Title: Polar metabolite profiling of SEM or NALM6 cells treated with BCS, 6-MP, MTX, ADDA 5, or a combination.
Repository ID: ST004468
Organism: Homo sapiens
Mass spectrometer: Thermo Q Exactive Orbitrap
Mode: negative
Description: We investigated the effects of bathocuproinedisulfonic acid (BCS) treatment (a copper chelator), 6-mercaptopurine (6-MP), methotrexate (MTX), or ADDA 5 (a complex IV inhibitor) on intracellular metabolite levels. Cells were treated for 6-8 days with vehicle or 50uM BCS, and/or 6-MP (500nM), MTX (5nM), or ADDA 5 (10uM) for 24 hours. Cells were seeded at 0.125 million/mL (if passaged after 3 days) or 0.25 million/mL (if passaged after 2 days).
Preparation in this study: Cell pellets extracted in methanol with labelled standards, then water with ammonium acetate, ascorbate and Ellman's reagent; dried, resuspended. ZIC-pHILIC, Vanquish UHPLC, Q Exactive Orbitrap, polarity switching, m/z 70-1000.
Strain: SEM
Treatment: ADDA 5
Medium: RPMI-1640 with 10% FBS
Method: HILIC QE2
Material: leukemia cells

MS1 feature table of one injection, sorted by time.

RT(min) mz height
2.31 520.066 1.8e5
2.32 171.104 8.0e5
2.32 504.072 3.3e5
2.32 255.114 2.4e5
2.32 285.994 2.1e5
2.32 570.040 1.9e5
2.32 75.009 1.5e5
2.32 398.230 1.5e5
2.34 646.987 7.8e5
2.34 547.077 7.6e5
2.34 359.065 2.3e5
2.34 561.970 2.1e5
2.34 164.060 6.4e5
2.34 115.005 4.4e5
2.34 446.971 3.8e5
2.34 301.131 3.3e5
2.34 232.073 2.8e5
2.34 691.069 2.4e5
2.34 88.004 2.0e5
2.34 217.043 1.9e5
2.34 491.052 1.5e5
2.34 257.104 1.4e5
2.34 328.040 1.3e5
2.36 458.067 1.1e6
2.36 400.061 4.6e5
2.36 503.981 4.5e5
2.36 414.077 3.5e5
2.36 386.082 3.3e5
2.36 550.077 2.1e5
2.36 241.085 1.8e5
2.37 177.031 1.5e6
2.37 560.993 1.5e6
2.37 204.078 1.1e6
2.37 153.024 9.1e5
2.37 527.034 7.3e5
2.37 267.062 6.5e5
2.37 428.056 6.1e5
2.37 246.089 5.9e5
2.37 703.998 5.8e5
2.37 263.067 5.8e5
2.37 206.058 5.7e5
2.37 137.073 5.3e5
2.37 207.013 5.3e5
2.37 255.060 5.0e5
2.37 479.090 3.7e5
2.37 505.121 3.4e5
2.37 604.089 3.0e5
2.37 430.072 2.9e5
2.37 256.073 2.8e5
2.37 331.141 2.7e5
2.37 213.974 2.7e5
2.37 443.038 2.7e5
2.37 249.088 2.7e5
2.37 582.094 2.7e5
2.37 348.066 2.5e5
2.37 285.135 2.2e5
2.37 433.098 2.2e5
2.37 548.061 2.0e5
2.37 287.050 1.7e5
2.37 270.044 1.5e5
2.37 305.078 1.5e5
2.37 315.110 1.4e5
2.37 274.066 1.4e5
2.37 287.115 1.4e5
2.37 341.099 1.3e5
2.37 480.974 1.3e5
2.37 404.056 1.3e5
2.39 561.149 1.3e6
2.39 279.992 1.2e6
2.39 260.050 5.0e5
2.39 534.046 3.4e5
2.39 362.045 3.4e5
2.39 526.165 3.2e5
2.39 339.084 3.0e5
2.39 271.120 2.6e5
2.39 256.156 2.2e5
2.39 403.126 1.9e5
2.39 577.143 1.9e5
2.39 222.000 1.7e5
2.39 351.004 1.5e5
2.39 392.055 1.5e5
2.39 126.997 2.0e6
2.39 137.037 1.9e6
2.39 122.026 1.9e6
2.39 127.986 1.8e6
2.39 105.047 1.7e6
2.39 515.981 1.6e6
2.39 134.050 1.4e6
2.39 112.042 1.4e6
2.39 167.047 1.4e6
2.39 95.025 1.3e6
2.39 497.092 1.2e6
2.39 94.030 1.1e6
2.39 143.981 1.0e6
2.39 206.005 1.0e6
2.39 129.057 9.5e5
2.39 111.058 9.0e5
2.39 491.105 8.4e5
2.39 201.973 8.3e5
2.39 176.036 8.1e5
2.39 93.046 7.9e5
2.39 214.145 7.8e5
2.39 123.021 7.7e5
2.39 197.013 7.2e5
2.39 139.052 7.1e5
2.39 267.098 6.9e5
2.39 396.033 6.8e5
2.39 259.033 6.8e5
2.39 128.994 6.1e5
2.39 173.119 5.4e5
2.39 157.088 5.4e5
2.39 119.026 5.1e5
2.39 108.046 4.8e5
2.39 229.023 4.0e5
2.39 120.005 4.0e5
2.39 166.065 4.0e5
2.39 207.078 3.3e5
2.39 421.017 3.0e5
2.39 413.953 2.9e5
2.39 481.107 2.8e5
2.39 254.698 2.7e5
2.39 361.152 2.7e5
2.39 238.049 2.6e5
2.39 261.088 2.5e5
2.39 86.025 2.4e5
2.39 138.987 2.4e5
2.39 177.068 2.3e5
2.39 318.985 2.2e5
2.39 435.099 2.1e5
2.39 241.145 2.1e5
2.39 199.098 2.1e5
2.39 391.124 2.0e5
2.39 268.055 2.0e5
2.39 435.062 2.0e5
2.39 99.009 1.9e5
2.39 428.002 1.9e5
2.39 492.072 1.8e5
2.39 283.120 1.8e5
2.39 344.035 1.5e5
2.39 471.992 1.5e5
2.39 258.171 1.5e5
2.39 339.157 1.5e5
2.39 244.028 1.4e5
2.39 225.034 1.4e5
2.42 661.057 1.4e6
2.42 106.018 9.6e5
2.42 584.110 7.0e5
2.42 140.037 5.2e5
2.42 168.013 5.0e5
2.42 627.052 2.4e5
2.42 385.034 2.1e5
2.42 103.030 2.0e5
2.42 757.137 1.9e5
2.42 677.054 1.7e5
2.42 312.996 1.6e5
2.42 600.105 1.5e5
2.42 290.105 1.4e5
2.44 185.113 2.2e5
2.44 96.009 1.8e5
2.44 743.544 1.4e5
2.47 278.013 3.7e5
2.47 213.964 1.7e5
2.47 167.072 1.3e5
2.49 119.063 2.5e5
2.49 336.977 2.5e5
2.49 793.547 2.4e5
2.49 324.019 2.1e5
2.49 193.026 2.1e5
2.49 185.987 2.1e5
2.49 607.154 2.1e5
2.49 742.541 2.1e5
2.49 232.024 1.5e5
2.49 187.052 1.5e5
2.49 621.045 1.4e5
2.49 260.037 1.3e5
2.51 591.159 1.8e6
2.52 147.058 2.0e6
2.52 353.099 4.4e5
2.52 805.987 2.3e5
2.52 764.527 2.2e5
2.52 662.982 2.1e5
2.52 93.034 1.6e5
2.52 173.073 1.4e5
2.52 806.595 1.3e5
2.54 337.991 6.0e5
2.54 183.996 5.2e5
2.54 203.003 4.2e5
2.54 275.067 2.9e5
2.54 777.106 1.7e5
2.54 107.026 1.7e5
2.54 636.037 1.6e5
2.54 195.078 1.5e5
2.54 224.003 1.4e5
2.54 201.068 1.4e5
2.54 593.164 1.3e5
2.56 290.990 6.2e5
2.56 172.992 5.7e5
2.56 620.042 3.8e5
2.56 217.062 3.6e5
2.56 235.073 3.4e5
2.56 744.557 2.3e5
2.56 871.594 2.3e5
2.56 306.019 1.9e5
2.56 764.973 1.8e5
2.59 167.084 9.8e5
2.59 205.062 4.5e5
2.59 189.068 1.3e5
2.61 137.064 7.3e5
2.61 382.006 2.0e5
2.61 151.041 1.8e5
2.61 88.004 1.3e5
2.63 461.041 8.9e5
2.64 135.017 1.0e6
2.64 91.022 8.0e5
2.64 136.063 2.9e5
2.64 426.955 1.7e5
2.64 177.068 1.5e5
2.64 124.042 1.4e5
2.66 366.057 2.1e5
2.66 245.057 1.7e5
2.66 95.980 1.6e5
2.66 233.057 1.3e5
2.68 371.060 1.3e5
2.69 210.024 2.9e5
2.69 602.120 1.7e5
2.69 476.077 1.5e5
2.71 192.067 3.1e5
2.71 139.008 1.3e5
2.74 219.078 1.0e6
2.74 261.937 8.5e5
2.74 272.050 5.5e5
2.74 290.060 3.5e5
2.74 211.098 1.9e5
2.74 339.103 1.8e5
2.74 156.014 1.5e5
2.74 398.970 1.3e5
2.74 178.985 1.3e5
2.76 247.072 1.2e6
2.76 310.003 6.3e5
2.76 83.014 5.6e5
2.76 548.061 3.5e5
2.79 126.013 1.1e6
2.79 266.013 2.1e5
2.81 181.063 1.1e6
2.81 163.052 9.8e5
2.81 552.092 9.8e5
2.81 338.099 9.5e5
2.81 522.082 8.7e5
2.81 144.031 5.2e5
2.81 384.963 2.0e5
2.81 248.076 1.9e5
2.81 336.084 1.4e5
2.83 413.942 7.9e5
2.83 84.009 4.2e5
2.83 128.010 3.6e5
2.83 192.055 2.1e5
2.83 423.060 2.0e5
2.83 200.003 1.4e5
2.83 204.052 1.4e5
2.86 577.089 3.2e5
2.86 523.085 2.4e5
2.86 136.042 1.7e5
2.86 171.104 1.5e5
2.88 170.010 9.0e5
2.88 223.986 2.8e5
2.88 101.061 2.6e5
2.91 135.053 4.2e5
2.91 140.013 1.7e5
2.91 220.081 1.4e5
2.91 266.114 1.3e5
2.93 191.047 2.8e5
2.93 447.975 2.2e5
2.93 224.978 1.6e5
2.93 549.064 1.3e5
2.96 149.999 1.1e6
2.96 135.053 3.4e5
2.96 135.016 2.1e5
2.96 152.048 1.7e5
2.96 210.041 1.5e5
2.98 353.049 9.6e5
2.98 180.989 8.3e5
2.98 87.009 6.0e5
2.98 122.008 4.5e5
2.98 98.025 2.9e5
2.98 340.033 2.0e5
3.01 100.040 1.2e6
3.01 161.990 7.5e5
3.01 533.992 3.7e5
3.01 181.015 2.3e5
3.01 116.037 1.8e5
3.01 213.079 1.4e5
3.01 194.047 1.3e5
3.03 179.996 1.3e6
3.03 446.971 1.1e6
3.03 354.052 1.8e5
3.03 650.041 1.7e5
3.03 125.026 1.5e5
3.05 526.131 3.3e5
3.05 563.020 2.3e5
3.05 368.966 1.9e5
3.05 439.045 1.4e5
3.06 121.031 1.9e6
3.06 339.029 1.4e6
3.06 147.021 1.1e6
3.06 150.991 6.9e5
3.06 512.062 4.5e5
3.06 265.029 3.3e5
3.06 295.039 2.3e5
3.06 309.019 2.1e5
3.06 197.980 2.1e5
3.06 190.055 1.8e5
3.06 210.061 1.3e5
3.06 171.989 1.3e5
3.06 350.045 1.3e5
3.06 195.042 1.3e5
3.08 407.001 6.3e5
3.08 299.041 3.0e5
3.08 415.007 1.4e5
3.08 522.853 1.4e5
3.08 88.004 1.3e5
3.08 179.001 1.3e5
3.11 108.005 2.7e5
3.11 354.029 2.7e5
3.11 186.114 2.5e5
3.11 323.089 2.4e5
3.11 165.993 1.9e5
3.13 199.983 1.5e6
3.13 209.057 9.9e5
3.13 179.047 4.4e5
3.13 349.152 2.2e5
3.13 198.987 1.9e5
3.13 166.986 1.4e5
3.13 178.985 1.3e5
3.15 578.073 1.6e5
3.15 206.094 3.5e5
3.15 545.044 3.0e5
3.17 449.012 2.1e5
3.18 219.042 2.5e5
3.18 251.067 2.1e5
3.18 421.137 1.7e5
3.20 490.881 1.4e6
3.20 124.995 6.5e5
3.20 442.932 5.8e5
3.20 340.013 5.0e5
3.20 128.037 3.8e5
3.20 250.018 2.8e5
3.20 110.026 2.5e5
3.20 199.961 1.4e5
3.20 152.036 1.4e5
3.23 564.003 4.3e5
3.23 202.036 3.7e5
3.23 151.995 3.0e5
3.23 165.998 1.7e5
3.25 443.095 8.5e5
3.25 311.088 2.5e5
3.25 175.052 2.9e5
3.25 293.078 2.6e5
3.25 182.010 2.1e5
3.25 480.891 1.7e5
3.27 256.046 7.2e5
3.28 153.994 6.0e5
3.28 164.036 1.3e5
3.28 265.083 1.3e5
3.30 441.079 5.1e5
3.30 182.047 1.9e5
3.30 212.057 1.6e5
3.30 285.025 1.4e5
3.33 154.052 1.3e5
3.33 171.031 1.3e5
3.34 287.997 6.1e5
3.34 392.986 3.7e5
3.35 183.984 3.8e5
3.35 76.970 3.5e5
3.35 413.959 3.3e5
3.35 147.031 2.2e5
3.35 458.943 1.8e5
3.35 184.970 1.8e5
3.35 131.063 1.6e5
3.35 157.963 1.3e5
3.37 437.012 2.3e5
3.37 426.709 1.7e5
3.37 220.019 2.7e5
3.37 444.098 2.1e5
3.37 153.989 1.8e5
3.37 257.030 1.7e5
3.37 140.973 1.6e5
3.40 383.965 1.2e6
3.40 193.063 8.7e5
3.40 94.996 3.1e5
3.40 167.000 2.1e5
3.40 140.037 1.7e5
3.40 212.974 1.6e5
3.40 208.986 1.5e5
3.40 151.990 1.4e5
3.40 380.983 1.4e5
3.40 289.001 1.3e5
3.42 135.031 1.2e6
3.42 168.967 7.9e5
3.42 461.908 7.5e5
3.42 396.998 5.7e5
